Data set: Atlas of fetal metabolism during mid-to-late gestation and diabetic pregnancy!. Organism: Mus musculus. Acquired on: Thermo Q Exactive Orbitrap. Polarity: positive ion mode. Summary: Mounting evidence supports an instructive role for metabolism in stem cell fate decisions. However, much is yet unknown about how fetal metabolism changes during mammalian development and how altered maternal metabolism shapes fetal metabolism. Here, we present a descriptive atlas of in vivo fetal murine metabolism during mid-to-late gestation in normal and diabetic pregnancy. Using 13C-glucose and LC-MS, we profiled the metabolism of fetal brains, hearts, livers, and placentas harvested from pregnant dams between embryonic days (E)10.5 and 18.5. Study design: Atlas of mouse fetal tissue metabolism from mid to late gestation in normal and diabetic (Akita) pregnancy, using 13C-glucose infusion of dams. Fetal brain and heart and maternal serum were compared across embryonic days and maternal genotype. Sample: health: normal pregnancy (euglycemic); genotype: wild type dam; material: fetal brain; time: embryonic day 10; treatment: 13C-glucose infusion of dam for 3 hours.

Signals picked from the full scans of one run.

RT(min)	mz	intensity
0.18	212.058	4.3e4
0.24	212.136	2.0e4
0.24	234.037	5.7e3
0.41	371.314	5.1e3
0.46	104.074	4.3e3
0.63	212.012	3.4e4
0.63	171.104	6.7e3
0.63	201.184	5.1e3
0.63	170.153	4.0e3
0.69	394.044	5.7e3
0.69	209.153	5.4e3
0.75	258.152	6.3e3
0.75	186.952	4.2e3
0.80	212.062	4.9e4
0.80	212.130	4.7e4
0.80	212.049	1.3e4
0.80	171.119	8.1e3
0.80	278.210	6.1e3
0.80	299.159	4.8e3
0.86	234.088	7.2e3
0.86	251.127	4.9e3
0.86	219.195	4.6e3
0.91	171.137	2.5e4
0.91	201.148	5.4e3
0.91	234.115	5.0e3
0.91	211.143	4.8e3
0.91	118.100	4.7e3
0.97	212.067	1.4e4
0.97	171.172	6.2e3
0.97	257.099	5.3e3
0.97	199.132	4.9e3
1.03	234.088	7.8e3
1.03	645.124	6.4e3
1.03	135.116	5.9e3
1.03	342.169	5.6e3
1.03	162.112	5.0e3
1.03	410.181	4.5e3
1.09	212.138	2.0e4
1.09	91.054	6.1e3
1.09	225.195	4.9e3
1.14	141.065	5.5e3
1.14	234.066	5.5e3
1.14	104.099	5.3e3
1.20	456.019	7.6e3
1.20	194.153	6.7e3
1.20	84.081	5.2e3
1.20	424.361	5.1e3
1.20	253.058	4.5e3
1.46	87.175	3.0e5
1.46	81.618	2.4e5
1.46	87.399	2.3e5
1.50	300.699	3.1e5
1.50	752.557	3.0e5
1.50	792.586	2.9e5
1.50	337.200	2.5e5
1.50	78.503	2.0e5
1.55	157.085	3.1e5
1.55	482.404	2.9e5
1.55	81.170	2.6e5
1.55	84.061	2.3e5
1.60	380.336	3.3e5
1.60	217.106	3.1e5
1.60	438.378	3.0e5
1.60	599.387	3.0e5
1.60	488.358	2.9e5
1.60	83.085	2.9e5
1.60	173.080	2.4e5
1.64	70.065	2.9e5
1.64	142.122	2.8e5
1.64	313.236	2.7e5
1.64	226.216	2.7e5
1.64	70.820	1.9e5
1.69	280.233	3.2e5
1.69	340.268	3.1e5
1.69	280.141	3.1e5
1.69	325.320	3.1e5
1.69	280.297	2.7e5
1.69	273.168	2.4e5
1.74	328.247	3.3e5
1.79	199.132	2.8e5
1.79	332.315	2.5e5
1.79	123.080	2.5e5
1.79	272.257	2.5e5
1.83	388.252	3.0e5
1.83	371.326	3.0e5
1.83	213.148	2.3e5
1.83	262.164	2.1e5
1.88	188.164	3.0e5
1.88	619.161	2.6e5
1.88	244.226	2.4e5
1.88	244.190	2.3e5
1.88	257.184	2.3e5
1.88	183.101	1.6e5
1.93	215.127	2.7e5
1.93	221.164	2.6e5
1.93	171.101	2.4e5
1.93	269.127	2.3e5
1.93	323.066	1.8e5
1.98	202.143	2.7e5
1.98	216.159	2.3e5
1.98	185.117	1.6e5
1.98	186.112	1.4e5
2.02	381.346	2.6e5
2.02	310.221	1.2e5
2.07	395.362	1.0e5
2.12	302.244	2.9e5
2.12	125.071	1.1e5
2.18	462.296	2.7e5
2.18	146.117	2.6e5
2.18	313.320	2.6e5
2.18	168.123	2.0e5
2.18	175.090	1.2e5
2.18	156.102	1.0e5
2.18	144.102	7.9e4
2.18	254.247	7.7e4
2.18	251.102	6.4e4
2.23	282.406	3.0e5
2.23	353.265	1.2e5
2.23	238.128	6.7e4
2.28	192.068	3.1e5
2.28	151.096	2.6e5
2.28	170.096	1.5e5
2.28	303.113	1.4e5
2.28	162.112	1.4e5
2.28	173.128	1.3e5
2.28	272.294	9.7e4
2.33	304.211	1.5e5
2.33	579.367	1.1e5
2.33	86.060	9.2e4
2.33	261.126	6.0e4
2.38	301.106	1.7e5
2.38	234.133	1.5e5
2.38	136.061	1.3e5
2.38	155.081	9.7e4
2.38	131.070	9.1e4
2.38	136.021	8.2e4
2.38	302.109	6.6e4
2.38	207.159	5.8e4
2.44	218.174	1.2e5
2.44	190.049	8.2e4
2.44	132.102	6.7e4
2.44	169.122	5.2e4
2.44	296.098	5.1e4
2.49	245.099	2.5e5
2.49	509.183	9.3e4
2.49	192.231	8.1e4
2.49	150.058	7.6e4
2.49	222.079	4.5e4
2.49	242.284	4.0e4
2.49	207.123	4.0e4
2.49	275.105	3.9e4
2.49	812.541	3.5e4
2.49	225.159	3.0e4
2.54	146.980	1.5e5
2.54	160.096	1.2e5
2.54	404.326	1.1e5
2.54	161.092	1.1e5
2.54	172.096	1.0e5
2.54	214.252	4.0e4
2.54	223.096	2.8e4
2.59	130.086	1.6e5
2.59	120.065	1.1e5
2.59	154.049	9.5e4
2.59	123.019	7.4e4
2.59	123.060	6.9e4
2.59	167.092	5.6e4
2.59	402.211	4.6e4
2.64	102.055	8.9e4
2.64	176.128	5.3e4
2.64	123.071	4.3e4
2.64	189.113	3.9e4
2.64	256.058	3.1e4
2.69	146.027	3.3e5
2.69	244.263	2.4e5
2.69	148.042	1.2e5
2.69	148.096	1.1e5
2.69	147.076	8.1e4
2.69	97.040	5.2e4
2.69	127.050	4.8e4
2.69	123.070	3.5e4
2.74	144.065	2.8e5
2.74	250.093	1.1e5
2.74	170.092	9.7e4
2.74	262.023	3.8e4
2.74	219.079	2.7e4
2.74	149.117	2.1e4
2.80	142.086	6.1e4
2.80	189.123	6.0e4
2.80	188.091	5.6e4
2.80	380.086	4.6e4
2.80	235.117	3.3e4
2.80	279.133	2.9e4
2.85	170.081	1.0e5
2.85	304.299	4.9e4
2.85	164.066	3.7e4
2.85	244.117	2.8e4
2.85	106.086	2.4e4
2.85	85.028	2.4e4
2.85	271.074	1.9e4
2.90	282.230	6.2e4
2.90	282.221	5.3e4
2.90	252.108	3.9e4
2.90	269.160	2.9e4
2.95	212.105	6.2e4
2.95	150.055	5.4e4
2.95	219.133	5.0e4
2.95	232.192	4.0e4
2.95	236.167	3.6e4
2.95	164.045	3.5e4
2.95	260.160	3.3e4
2.95	118.123	2.8e4
2.95	212.079	2.7e4
2.95	183.101	1.9e4
3.01	168.065	3.1e5
3.01	176.091	2.0e5
3.01	462.150	7.6e4
3.01	254.101	5.6e4
3.01	212.013	5.4e4
3.01	377.144	4.8e4
3.01	168.101	4.5e4
3.01	140.034	3.7e4
3.01	219.018	2.3e4
3.01	223.107	2.2e4
3.01	308.084	1.7e4
3.06	240.101	1.6e5
3.06	286.102	1.1e5
3.06	148.133	9.1e4
3.06	169.060	6.2e4
3.06	211.143	4.4e4
3.06	229.081	4.3e4
3.06	154.060	3.6e4
3.06	203.102	3.1e4
3.06	117.055	2.1e4
3.06	172.042	2.0e4
3.06	224.091	2.0e4
3.06	189.148	1.7e4
3.11	283.103	1.5e5
3.11	206.080	7.7e4
3.11	309.325	4.7e4
3.11	264.081	4.4e4
3.11	232.142	4.4e4
3.11	178.107	3.9e4
3.11	280.102	3.2e4
3.11	206.066	2.5e4
3.11	227.102	2.2e4
3.11	112.076	1.7e4
3.11	193.001	1.4e4
3.16	220.151	1.1e5
3.16	151.061	7.1e4
3.16	312.129	5.4e4
3.16	454.190	4.1e4
3.16	232.113	2.9e4
3.16	177.095	1.8e4
3.16	74.097	1.7e4
3.16	216.142	1.6e4
3.21	220.113	3.3e5
3.21	220.128	1.2e5
3.21	245.118	3.2e4
3.21	232.190	3.0e4
3.21	230.084	2.4e4
3.21	238.092	1.9e4
3.21	256.117	1.8e4
3.21	176.037	1.6e4
3.21	405.198	1.3e4
3.27	220.030	1.2e5
3.27	165.086	6.2e4
3.27	276.195	4.3e4
3.27	262.091	4.3e4
3.27	217.082	3.5e4
3.27	302.083	3.3e4
3.27	251.054	2.1e4
3.27	221.058	1.8e4
3.27	238.179	1.5e4
3.32	453.186	2.4e5
3.32	220.082	1.5e5
3.32	113.035	1.1e5
3.32	212.063	6.8e4
3.32	281.294	6.1e4
3.32	220.135	4.4e4
3.32	156.998	3.5e4
3.32	216.066	2.9e4
3.32	252.048	2.3e4
3.32	213.159	1.8e4
3.32	247.117	1.5e4
3.37	258.073	2.1e5
3.37	220.108	2.0e5
3.37	261.120	4.7e4
3.37	98.023	3.9e4
3.37	150.112	3.2e4
3.37	220.089	2.8e4
3.37	251.077	2.7e4
3.37	316.161	2.5e4
3.37	215.102	2.4e4
3.37	167.106	1.4e4
3.42	220.204	1.1e5
3.42	221.115	9.9e4
3.42	220.139	6.9e4
3.42	220.103	6.7e4
3.42	220.094	5.5e4
3.42	203.110	4.4e4
3.42	74.060	2.7e4
3.42	305.123	2.3e4
3.42	265.175	1.7e4
3.42	468.242	1.5e4
3.48	246.114	1.3e5
3.48	271.113	7.3e4
3.48	324.090	6.9e4
3.48	273.120	4.5e4
3.48	274.164	3.7e4
3.48	269.100	3.2e4
3.48	346.072	2.7e4
3.48	314.090	2.1e4
3.48	262.143	1.7e4
3.48	99.055	1.6e4
3.48	227.200	1.3e4
3.53	220.154	1.6e5
3.53	479.190	8.1e4
3.53	245.094	7.6e4
3.53	242.112	7.4e4
3.53	390.222	6.6e4
3.53	220.132	6.3e4
3.53	220.073	5.6e4
3.53	135.075	3.9e4
3.53	127.015	3.0e4
3.53	212.108	2.9e4
3.53	164.082	2.7e4
3.53	346.160	2.1e4
3.53	480.230	2.1e4
3.53	260.149	2.0e4
3.53	287.221	1.3e4
3.58	184.096	1.6e5
3.58	230.139	1.6e5
3.58	146.081	1.5e5
3.58	220.080	1.5e5
3.58	400.243	1.2e5
3.58	256.165	1.0e5
3.58	182.056	7.2e4
3.58	220.163	6.1e4
3.58	234.982	4.0e4
3.58	464.204	3.5e4
3.58	178.053	3.5e4
3.58	182.102	3.4e4
3.58	218.102	3.1e4
3.58	272.116	2.4e4
3.58	323.094	2.3e4
3.58	255.144	2.0e4
3.58	276.125	2.0e4
3.58	196.096	1.8e4
3.58	469.195	1.7e4
3.58	427.153	1.6e4
3.58	259.128	1.5e4
3.58	415.210	1.2e4
3.63	355.171	9.7e4
3.63	139.050	6.9e4
3.63	245.149	5.6e4
3.63	136.078	3.6e4
3.63	342.201	3.5e4
3.63	136.055	3.3e4
3.63	446.069	3.0e4
3.63	257.112	2.7e4
3.63	246.144	2.7e4
3.63	185.059	2.6e4
3.63	245.112	2.5e4
3.63	136.066	2.1e4
3.63	177.054	1.8e4
3.63	477.217	1.6e4
3.63	325.142	1.4e4
3.69	168.032	1.2e5
3.69	90.055	1.1e5
3.69	192.086	9.3e4
3.69	171.076	8.3e4
3.69	190.014	4.2e4
3.69	182.048	3.2e4
3.69	197.128	2.0e4
3.69	233.113	2.0e4
3.69	126.022	1.9e4
3.69	180.086	1.7e4
3.69	195.096	1.5e4
3.74	258.169	2.6e5
3.74	215.138	1.9e5
3.74	137.059	7.4e4
3.74	146.117	5.3e4
3.74	128.070	4.9e4
3.74	200.164	4.7e4
3.74	136.043	3.8e4
3.74	186.075	3.6e4
3.74	347.148	3.5e4
3.74	136.056	3.4e4
3.74	136.067	3.2e4
3.74	401.101	2.9e4
3.74	124.039	2.6e4
3.74	156.065	2.6e4
3.74	139.042	2.2e4
3.79	271.273	1.6e5
3.79	333.175	1.4e5
3.79	152.037	8.8e4
3.79	300.120	7.8e4
3.79	136.021	5.4e4
3.79	228.268	4.3e4
3.79	211.996	3.2e4
